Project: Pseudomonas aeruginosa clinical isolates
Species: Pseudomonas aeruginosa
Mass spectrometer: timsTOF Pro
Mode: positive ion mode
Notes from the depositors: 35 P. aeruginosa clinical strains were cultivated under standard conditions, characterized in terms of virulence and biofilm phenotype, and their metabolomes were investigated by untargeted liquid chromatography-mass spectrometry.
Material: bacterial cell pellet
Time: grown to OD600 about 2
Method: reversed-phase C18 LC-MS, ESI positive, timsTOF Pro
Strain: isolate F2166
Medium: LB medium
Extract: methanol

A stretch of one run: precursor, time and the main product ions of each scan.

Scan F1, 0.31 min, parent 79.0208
46.994 8
48.974 6
61.010 12
62.989 8
63.997 100
79.021 31

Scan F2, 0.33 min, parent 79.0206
61.010 12
62.018 6
63.997 100
79.021 43

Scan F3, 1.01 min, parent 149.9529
63.928 21
64.936 40
66.018 52
68.981 45
82.013 29
86.992 10
96.988 24
105.963 70
108.927 7
110.009 100
114.987 4
120.081 4
126.938 8
128.019 13
136.933 16

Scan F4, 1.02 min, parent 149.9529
63.928 13
64.936 51
66.018 54
68.981 65
82.013 15
86.992 7
96.988 28
105.963 85
108.927 6
110.009 100
126.936 10
128.018 13
136.932 27

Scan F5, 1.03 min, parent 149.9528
63.928 12
64.936 40
66.018 62
68.982 52
82.014 15
86.992 12
96.989 30
105.963 79
108.926 9
110.009 100
126.937 7
128.019 13
136.933 24

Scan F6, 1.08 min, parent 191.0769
63.928 5
64.936 41
105.963 100
149.954 28
191.076 6

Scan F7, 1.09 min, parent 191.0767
64.936 25
70.064 4
105.963 100
136.935 8
149.953 23
191.077 25

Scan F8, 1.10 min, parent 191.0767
51.021 4
63.928 12
64.936 14
68.981 7
70.065 9
91.933 5
105.964 100
149.952 22
151.950 7
191.077 66

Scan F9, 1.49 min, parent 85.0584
47.998 5
48.974 7
50.013 23
66.042 9
67.016 100
68.056 11
85.059 71

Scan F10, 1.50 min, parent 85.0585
48.974 4
50.013 17
66.041 5
67.016 100
68.056 8
85.059 45

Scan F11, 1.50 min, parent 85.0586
50.013 12
66.041 5
67.016 100
85.059 63

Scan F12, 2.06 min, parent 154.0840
55.027 30
80.048 12
93.010 8
95.050 12
108.044 11
109.078 12
110.035 100
111.035 13
135.095 10
136.015 28
137.018 10
138.097 5

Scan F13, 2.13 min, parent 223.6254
56.049 10
61.010 36
70.065 100
71.068 9
84.080 29
104.053 6
133.032 6

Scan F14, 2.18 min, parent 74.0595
46.064 18
46.116 3
46.442 2
58.028 18
59.038 2
74.059 100

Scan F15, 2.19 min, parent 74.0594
46.064 13
58.028 10
59.036 2
74.060 100

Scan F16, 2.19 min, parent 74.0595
45.051 3
46.064 11
58.028 11
59.038 2
60.043 1
74.060 100

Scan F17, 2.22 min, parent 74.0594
46.064 18
58.028 11
59.036 5
60.043 1
72.044 1
74.060 100

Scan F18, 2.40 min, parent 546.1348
135.030 18
152.057 100
153.060 5
346.055 11

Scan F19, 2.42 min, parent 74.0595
46.065 19
46.176 1
46.428 2
56.049 4
58.028 31
59.037 4
60.044 6
67.021 2
71.027 4
72.043 8
74.060 100

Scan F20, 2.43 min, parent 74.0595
46.064 12
50.910 1
56.963 3
57.907 1
58.029 13
59.036 6
60.044 1
74.059 100

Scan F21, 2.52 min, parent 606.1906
86.096 20
135.031 15
148.060 5
152.057 100
153.056 5
261.145 16
346.054 8

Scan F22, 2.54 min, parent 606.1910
86.096 24
110.036 4
135.030 16
147.077 7
152.057 100
153.059 6
234.109 5
261.146 15
346.056 6
347.194 8

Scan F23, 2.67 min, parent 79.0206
61.010 11
63.997 100
79.021 28

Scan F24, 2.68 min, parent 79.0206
46.994 9
61.010 12
62.018 6
62.989 8
63.997 100
79.020 33

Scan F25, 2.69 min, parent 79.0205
46.994 11
61.010 10
62.989 6
63.997 100
79.021 37

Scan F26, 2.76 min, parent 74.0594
46.064 39
47.191 3
58.028 12
74.060 100

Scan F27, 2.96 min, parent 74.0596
46.063 23
58.028 14
72.044 6
74.060 100

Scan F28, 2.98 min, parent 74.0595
45.052 4
46.064 22
55.512 4
58.020 2
58.028 12
59.034 10
74.059 100

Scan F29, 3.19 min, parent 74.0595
46.064 25
46.916 5
56.013 13
58.029 21
59.035 15
74.059 100

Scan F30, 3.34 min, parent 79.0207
46.994 5
48.973 4
61.010 14
62.018 4
62.989 5
63.997 100
79.021 52

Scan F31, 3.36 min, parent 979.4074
70.064 42
86.096 4
141.101 6
145.060 5
169.097 4
171.075 13
189.087 10
203.103 100
204.106 4
217.081 18
274.141 13
288.119 5
490.212 37
491.215 14

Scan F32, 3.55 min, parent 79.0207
46.994 5
48.973 6
61.010 13
62.017 7
62.988 6
63.997 100
79.020 42

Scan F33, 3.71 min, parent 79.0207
45.973 5
48.973 10
50.009 5
51.022 14
51.477 6
53.039 7
61.011 19
63.998 100
64.977 5
77.038 44
79.020 38

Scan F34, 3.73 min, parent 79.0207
46.994 6
61.010 15
62.018 13
62.989 4
63.997 100
77.038 10
79.020 60

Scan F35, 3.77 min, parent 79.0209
46.993 10
61.010 9
62.017 6
62.989 6
63.997 100
77.038 11
79.021 33

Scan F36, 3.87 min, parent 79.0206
46.994 6
61.010 11
62.018 7
63.997 100
79.021 44

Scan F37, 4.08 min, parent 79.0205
46.994 5
61.010 11
62.018 7
63.997 100
79.020 58

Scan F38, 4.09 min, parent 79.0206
46.994 6
61.010 13
62.018 9
62.990 5
63.997 100
79.021 46

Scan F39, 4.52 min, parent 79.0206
46.994 9
61.010 13
62.018 5
63.997 100
79.021 50

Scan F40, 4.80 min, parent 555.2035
134.071 64
180.077 100
181.080 15
279.109 11
408.150 7
555.209 5

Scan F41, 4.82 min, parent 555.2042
134.071 88
135.056 5
135.074 7
180.077 100
181.080 17
279.109 14
408.151 4
555.202 13

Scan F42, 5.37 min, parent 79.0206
46.994 9
61.011 11
62.017 8
63.997 100
79.022 26

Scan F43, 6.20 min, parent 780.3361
70.064 27
136.076 50
159.076 5
203.102 100
204.106 10
350.134 4
552.230 4

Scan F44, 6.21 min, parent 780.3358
70.064 27
136.076 48
203.103 100
204.106 8
552.230 5

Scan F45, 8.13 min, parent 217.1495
67.950 4
70.065 100
72.001 7
86.093 22
110.070 46
111.076 20
113.000 15
158.058 12
160.049 20
161.117 6
169.103 4
170.082 33
183.065 13
213.055 21

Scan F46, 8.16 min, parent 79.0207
45.986 4
46.994 10
48.973 5
61.010 8
62.018 10
62.989 10
63.997 100
79.021 43

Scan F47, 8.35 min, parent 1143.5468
86.096 9
184.108 9
212.103 46
229.155 59
230.157 6
316.151 8
343.200 5
413.200 5
440.249 73
441.253 16
527.246 10
755.389 100
756.391 38
757.398 9

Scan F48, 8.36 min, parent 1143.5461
86.094 4
167.082 6
212.103 37
213.105 8
229.154 50
230.156 4
316.151 5
440.250 60
441.253 16
527.243 7
528.249 4
755.388 100
756.392 40
757.391 8

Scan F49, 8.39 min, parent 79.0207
46.994 7
48.973 5
61.010 12
63.997 100
79.021 30

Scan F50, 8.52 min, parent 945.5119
70.064 45
115.087 30
198.123 23
226.119 84
227.121 10
230.113 17
339.202 18
355.161 30
379.198 9
455.212 16
468.244 48
472.239 48
473.243 12
507.254 15
581.327 31
636.298 19
637.301 11
680.394 13
753.372 100
754.377 30
755.382 9
907.555 10

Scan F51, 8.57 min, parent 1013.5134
70.065 12
306.106 38
307.108 5
373.185 6
419.189 21
518.257 100
519.261 24

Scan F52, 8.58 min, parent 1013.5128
70.064 18
229.156 4
306.105 39
373.185 9
419.189 19
420.191 6
518.258 100
519.259 21
520.262 4

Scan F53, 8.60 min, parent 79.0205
46.994 13
48.973 6
61.010 11
62.018 5
62.990 8
63.997 100
79.021 48

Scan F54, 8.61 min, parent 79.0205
46.993 11
48.974 5
61.009 8
62.017 8
62.989 6
63.997 100
79.021 42

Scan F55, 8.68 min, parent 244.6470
68.049 5
70.064 100
77.038 6
98.061 11
103.056 11
113.108 7
120.081 45
154.073 31
155.079 6

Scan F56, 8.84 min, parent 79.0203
46.994 9
48.973 16
61.010 9
63.997 100
79.021 22

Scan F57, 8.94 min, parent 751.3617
70.064 100
72.080 13
91.054 5
98.060 5
120.081 4
136.076 47
137.079 5
166.086 8
169.134 23
197.128 6
233.129 9
261.124 8
263.139 30
326.170 10
360.190 6
461.238 4
489.234 29
490.238 9
751.361 30

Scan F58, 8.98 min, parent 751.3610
70.064 100
71.068 5
72.080 18
119.049 6
120.081 6
136.076 60
166.086 24
169.133 34
181.097 6
197.128 14
209.092 10
233.128 25
261.123 41
263.139 89
264.142 12
326.172 26
360.193 13
374.172 5
392.183 7
489.234 22
490.237 6
751.360 51

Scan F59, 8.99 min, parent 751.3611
70.064 100
72.080 16
120.081 5
136.076 65
137.079 5
166.086 20
169.133 33
181.097 5
197.128 13
209.092 9
233.128 24
261.123 31
262.126 5
263.139 76
264.142 10
326.172 20
343.198 4
360.192 10
392.182 6
489.234 24
490.237 6
751.360 49

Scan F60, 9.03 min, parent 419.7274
70.064 100
71.068 6
120.081 6
155.081 12
183.149 7
213.086 4
217.134 6
230.114 15
252.135 4
337.223 4
